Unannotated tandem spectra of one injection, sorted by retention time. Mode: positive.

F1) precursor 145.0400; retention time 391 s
Mz: [84.9676, 122.0250, 99.0104, 121.9716, 102.9786, 104.0148, 79.0051, 124.0187, 97.0155, 131.9671, 123.9678, 81.0016, 89.9466, 100.1164, 103.9606, 142.9702, 126.9708, 98.9548]
int: [999, 952, 500, 405, 198, 182, 166, 154, 141, 141, 135, 116, 113, 107, 101, 94, 79, 75]

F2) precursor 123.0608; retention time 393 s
Mz: [123.0596, 80.0573, 99.9552, 97.0355, 117.9632, 78.0417, 96.0478, 90.9527, 99.0108, 83.0653, 88.0311, 79.0466, 117.0202, 119.9568, 97.0121, 101.9471, 80.9438]
int: [999, 967, 768, 763, 306, 263, 258, 231, 183, 177, 177, 150, 140, 134, 124, 102, 75]

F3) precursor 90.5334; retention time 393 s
Mz: [88.0296, 78.0051, 89.0093, 79.0161]
int: [999, 339, 279, 237]

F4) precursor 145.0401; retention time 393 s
Mz: [122.0253, 84.9663, 97.0135, 104.0141, 80.9990, 99.0094, 79.0036, 121.9752, 142.9903, 133.9897, 124.0162, 124.0003, 139.0009, 101.0138, 80.9439, 118.9701, 128.9907, 102.9794]
int: [999, 710, 240, 220, 208, 166, 157, 137, 101, 87, 83, 74, 60, 58, 56, 56, 49, 47]

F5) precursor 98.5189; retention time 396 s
Mz: [96.0154, 87.0098, 90.9535, 88.0299, 95.0164, 88.9582]
int: [999, 779, 439, 226, 70, 60]

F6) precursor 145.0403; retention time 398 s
Mz: [84.9665, 99.0103, 122.0240, 79.0049, 124.0223, 121.9717, 102.9758, 98.9584, 97.0138, 120.9870, 115.0233, 98.9942, 104.0086, 134.0121, 116.0095, 82.9994, 116.9726, 132.9572]
int: [999, 760, 712, 554, 303, 267, 218, 170, 162, 121, 113, 105, 105, 105, 101, 97, 93, 89]

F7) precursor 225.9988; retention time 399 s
Mz: [174.9892, 184.9773, 163.9433, 117.9882, 113.9721, 116.9746, 100.9493, 175.9880, 176.9901, 156.9797, 180.9523, 118.9733, 161.9536, 138.9712, 148.9558, 164.9691, 90.9555, 136.9617]
int: [999, 586, 282, 258, 254, 244, 219, 201, 187, 184, 159, 155, 145, 141, 124, 117, 113, 113]

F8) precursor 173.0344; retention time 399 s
Mz: [122.0251, 97.0141, 99.0087, 150.0159, 84.9669, 79.0046, 88.0223, 142.9904, 108.9920, 127.0029, 104.0164, 105.0769, 125.0143, 132.0095, 112.9628, 107.9526, 108.9642, 143.9952]
int: [999, 524, 453, 446, 312, 290, 290, 234, 223, 220, 156, 145, 145, 128, 110, 106, 106, 106]

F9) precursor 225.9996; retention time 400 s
Mz: [174.9873, 184.9732, 101.9550, 116.9774, 156.9801, 113.9663, 186.9621, 118.9717, 125.0143, 146.9670, 155.0631, 202.9795, 142.9799, 152.9745, 213.0113, 98.9963, 157.9005, 158.9955]
int: [999, 413, 248, 241, 198, 180, 162, 151, 126, 126, 122, 122, 115, 115, 115, 111, 111, 108]

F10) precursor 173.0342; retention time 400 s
Mz: [122.0247, 127.0012, 150.0185, 104.0158, 109.0015, 97.0139, 99.0115, 79.0068, 149.0260, 125.9645, 132.0090, 88.0206, 151.9840, 122.9736, 115.9649, 88.9955, 89.9434, 102.9692]
int: [999, 634, 527, 522, 509, 486, 421, 314, 305, 240, 222, 204, 171, 148, 134, 130, 130, 130]

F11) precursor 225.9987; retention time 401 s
Mz: [174.9897, 184.9759, 116.9740, 117.9859, 84.9671, 118.9503, 90.9547, 156.9822, 175.9880, 180.9548, 154.9471, 119.9800, 192.9956, 88.9576, 138.9661, 114.9763, 178.9825, 117.9383]
int: [999, 542, 238, 166, 147, 143, 136, 127, 124, 109, 98, 91, 91, 90, 90, 88, 88, 84]

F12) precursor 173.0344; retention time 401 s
Mz: [122.0240, 150.0181, 84.9652, 104.0145, 79.0040, 97.0143, 99.0079, 107.9522, 132.0074, 90.9116, 122.0041, 97.9753, 121.0071, 130.9740, 90.9548, 142.9881, 108.9939, 125.0112]
int: [999, 400, 253, 253, 246, 232, 225, 218, 157, 150, 128, 125, 111, 111, 107, 103, 100, 96]

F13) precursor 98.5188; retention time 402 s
Mz: [87.0117, 96.0170, 97.0156, 90.9536, 95.0187, 88.0112, 79.9461, 74.9471]
int: [999, 941, 757, 287, 175, 130, 90, 67]

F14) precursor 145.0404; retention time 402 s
Mz: [122.0254, 84.9674, 97.0133, 99.0102, 81.0005, 104.0157, 100.1181, 110.0330, 99.0761, 119.0236, 123.0306, 116.9778, 118.9730, 93.9604, 100.9489, 127.1325, 102.9783, 104.9637]
int: [999, 887, 455, 382, 201, 156, 106, 100, 98, 95, 92, 89, 84, 73, 67, 64, 59, 59]

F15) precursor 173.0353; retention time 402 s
Mz: [122.0234, 88.0220, 150.0196, 127.0047, 79.0035, 97.0123, 108.9988, 104.0156, 99.0116, 84.9662, 106.0333, 88.9605, 102.9783, 133.0208, 148.9792, 149.9770, 109.1085, 125.9665]
int: [999, 353, 336, 316, 300, 230, 230, 220, 213, 200, 193, 163, 163, 160, 140, 113, 107, 107]

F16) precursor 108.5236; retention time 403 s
Mz: [96.0176, 87.0122, 99.9549, 105.0194, 104.0008, 84.0109, 93.0162, 97.0163, 75.0075, 95.0170, 106.0223, 87.0706, 78.0079, 98.0124, 88.9571, 88.0098]
int: [999, 696, 349, 206, 132, 121, 108, 101, 72, 65, 60, 58, 52, 49, 45, 43]

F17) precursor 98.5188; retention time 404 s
Mz: [96.0161, 87.0101, 97.0163, 90.9520, 86.9834, 88.0110, 84.0132, 78.0076, 86.0125, 87.1104, 74.9383, 75.0035]
int: [999, 627, 409, 89, 70, 70, 59, 57, 54, 50, 44, 44]

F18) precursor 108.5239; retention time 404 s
Mz: [87.0117, 96.0171, 105.0214, 85.9211, 99.9547, 104.0025, 81.9859, 78.0056, 89.9619, 106.0205, 75.0051, 86.0184, 95.0172, 97.0175, 90.9546]
int: [999, 750, 208, 152, 130, 102, 97, 94, 91, 83, 77, 72, 69, 69, 58]

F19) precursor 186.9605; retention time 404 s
Mz: [84.9672, 136.9577, 135.9468, 118.9696, 163.9454, 118.9448, 90.9534, 121.9713, 134.9861, 113.9676, 107.9602, 119.0034, 123.9560, 138.0315, 116.9792, 179.9231, 100.9456, 108.9645]
int: [999, 407, 382, 372, 343, 289, 284, 245, 235, 225, 181, 152, 147, 147, 142, 142, 132, 132]

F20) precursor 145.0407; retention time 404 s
Mz: [122.0251, 84.9671, 97.0163, 99.0126, 102.9766, 80.9995, 100.1183, 121.9692, 79.0048, 124.0218, 104.0017, 133.9856, 86.0052, 142.9900, 123.0295, 121.9973, 133.9547, 119.0136]
int: [999, 949, 385, 320, 298, 251, 234, 226, 208, 165, 147, 129, 122, 108, 93, 79, 75, 65]

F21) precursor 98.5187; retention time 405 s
Mz: [96.0165, 87.0119, 90.9542, 97.0158, 88.0269, 75.9410, 85.9942, 86.0128, 78.0070, 92.9539, 95.0278, 94.9525]
int: [999, 853, 279, 155, 105, 82, 69, 64, 59, 59, 53, 50]

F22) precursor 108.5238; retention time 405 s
Mz: [87.0123, 96.0171, 86.0131, 95.0196, 95.0007, 105.0185, 84.0125, 104.0014, 106.0186, 78.0093, 102.9604, 99.9533]
int: [999, 849, 423, 255, 242, 143, 134, 134, 118, 80, 80, 64]

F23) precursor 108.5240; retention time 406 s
Mz: [96.0160, 87.0112, 86.0156, 105.0213, 97.0147, 99.9558, 93.0154, 84.0114, 86.9409, 85.0134, 106.0230, 95.0192, 95.1054, 79.0070, 104.9993, 92.0494, 95.0030]
int: [999, 708, 228, 184, 122, 115, 94, 76, 71, 65, 64, 55, 49, 44, 44, 41, 41]

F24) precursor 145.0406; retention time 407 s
Mz: [122.0249, 84.9664, 121.9711, 131.9695, 97.0143, 104.0146, 81.0004, 123.9702, 92.0089, 133.9830, 120.9868, 119.0525, 86.1044, 90.9982, 98.0107, 142.9902, 114.9730, 88.9988]
int: [999, 899, 450, 298, 219, 204, 174, 159, 97, 97, 89, 80, 77, 72, 70, 60, 57, 47]

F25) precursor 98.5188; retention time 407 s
Mz: [96.0156, 87.0124, 90.9547, 86.9739, 97.0160, 78.0068, 74.9459, 84.0101, 86.0276, 88.9553, 93.0085]
int: [999, 944, 165, 144, 134, 127, 117, 117, 113, 65, 65]

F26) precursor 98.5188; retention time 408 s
Mz: [87.0114, 90.9541, 96.0152, 84.0101, 77.0267, 97.0150, 86.0123, 80.9806, 95.9433, 82.0709]
int: [999, 607, 338, 206, 186, 176, 162, 152, 142, 118]

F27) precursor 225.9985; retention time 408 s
Mz: [174.9888, 184.9761, 118.9491, 136.9559, 90.9551, 158.9970, 116.9774, 138.9677, 207.9867, 104.9620, 178.9509, 97.9760, 113.9697, 175.9940, 113.0011, 117.9861, 166.9646, 126.9721]
int: [999, 659, 258, 255, 252, 236, 211, 170, 156, 151, 145, 143, 132, 123, 115, 112, 104, 102]

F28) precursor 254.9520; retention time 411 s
Mz: [234.9541, 203.9421, 201.9263, 84.9663, 186.9415, 204.9481, 252.9579, 169.9391, 168.9284, 185.9297, 213.9255, 167.9198, 254.9519, 160.9161, 235.9386, 177.9180, 197.9115, 176.9443]
int: [999, 883, 706, 602, 416, 370, 354, 332, 297, 280, 258, 226, 206, 174, 145, 142, 135, 116]

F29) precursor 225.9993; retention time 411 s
Mz: [184.9734, 174.9898, 156.9816, 181.9562, 186.9592, 159.9744, 108.9658, 140.9846, 118.9455, 98.9819, 157.9798, 114.9773, 166.9610, 133.9616, 116.9784, 122.9737, 90.9518, 107.9260]
int: [999, 812, 204, 183, 143, 109, 107, 107, 97, 92, 92, 90, 90, 86, 84, 84, 82, 80]

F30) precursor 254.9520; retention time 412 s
Mz: [234.9525, 203.9407, 169.9382, 204.9531, 186.9416, 201.9243, 183.9136, 198.9342, 213.9242, 252.9575, 151.9255, 185.9296, 167.9248, 216.9472, 170.9631, 176.9450, 202.9705, 222.9406]
int: [999, 897, 451, 410, 354, 310, 293, 280, 277, 271, 141, 138, 116, 116, 105, 97, 94, 94]

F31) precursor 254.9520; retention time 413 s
Mz: [203.9413, 234.9541, 252.9588, 204.9486, 169.9373, 186.9381, 213.9263, 183.9156, 201.9234, 231.9346, 167.9233, 216.9458, 232.9356, 151.9284, 185.9276, 184.9573, 240.9162, 174.9813]
int: [999, 978, 975, 747, 540, 456, 371, 347, 347, 291, 231, 203, 186, 175, 175, 168, 165, 158]

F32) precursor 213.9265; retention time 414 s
Mz: [84.9663, 102.9762, 120.9839, 203.9405, 174.9852, 130.9375, 184.9749, 153.0186, 74.9824, 176.9803, 182.0206, 203.8795, 81.0271, 194.9135, 119.0662, 189.9578, 86.9744, 100.9956]
int: [999, 131, 122, 106, 97, 79, 61, 59, 57, 57, 54, 52, 50, 50, 49, 49, 47, 47]

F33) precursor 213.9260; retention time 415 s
Mz: [84.9667, 102.9781, 203.9397, 204.9524, 169.9384, 183.9150, 145.0389, 157.0674, 102.0728, 90.9548, 165.0103, 142.9942, 196.9444, 86.9612, 168.9752, 105.0469, 125.9858, 146.9374]
int: [999, 297, 185, 98, 81, 74, 68, 68, 66, 64, 62, 61, 55, 51, 49, 47, 45, 45]

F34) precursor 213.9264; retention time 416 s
Mz: [84.9663, 102.9775, 203.9433, 134.9834, 144.0028, 139.8803, 175.0010, 181.9838, 168.9302, 184.9807, 120.9768, 208.8933, 100.9922, 145.0263, 136.9410, 183.9131, 201.9305, 169.9351]
int: [999, 317, 244, 188, 160, 98, 98, 98, 90, 90, 87, 87, 84, 81, 79, 76, 76, 73]

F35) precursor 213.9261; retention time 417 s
Mz: [84.9667, 204.9521, 203.9396, 102.9762, 186.9404, 180.9788, 143.0155, 183.9129, 213.9284, 180.9546, 209.9495, 168.9303, 192.0849, 202.9242, 180.9221, 152.9613, 166.9944, 167.9227]
int: [999, 200, 142, 131, 121, 101, 85, 83, 79, 63, 59, 57, 53, 51, 49, 47, 47, 47]

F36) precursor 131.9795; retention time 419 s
Mz: [86.1035, 90.9574, 99.0106, 122.0316, 116.9765, 84.9702, 125.9681, 121.9973, 98.1315, 97.9998, 93.0749, 106.0251, 92.9571, 97.0115, 90.9100, 88.9598, 79.0023, 115.0265]
int: [999, 406, 250, 236, 196, 161, 152, 134, 125, 116, 112, 112, 107, 103, 98, 94, 89, 89]

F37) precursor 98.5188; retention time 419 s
Mz: [87.0113, 96.0165, 90.9544, 97.0171, 78.0038, 74.9613, 93.9596]
int: [999, 601, 244, 228, 66, 64, 46]

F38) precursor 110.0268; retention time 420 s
Mz: [96.0159, 87.0119, 105.0210, 78.0065, 88.0112, 99.9530, 95.0196, 106.0223, 86.0137, 97.0120]
int: [999, 734, 180, 114, 110, 86, 74, 62, 58, 47]

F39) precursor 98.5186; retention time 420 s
Mz: [96.0158, 87.0111, 90.9553, 97.0178, 93.0145, 86.0128, 96.0553]
int: [999, 659, 424, 134, 97, 78, 66]

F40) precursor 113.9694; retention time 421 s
Mz: [90.9543, 108.9645, 100.9489, 113.9721, 96.9701]
int: [999, 713, 386, 70, 51]

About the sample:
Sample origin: Mus musculus
Mass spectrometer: impact
Sample: extract: aqueous (50% methanol); material: ear tissue, lesion-adjacent edge or matched edge; treatment: uninfected control; time: 8 weeks post-infection
Title: Leishmania major ear infection Apr 2017
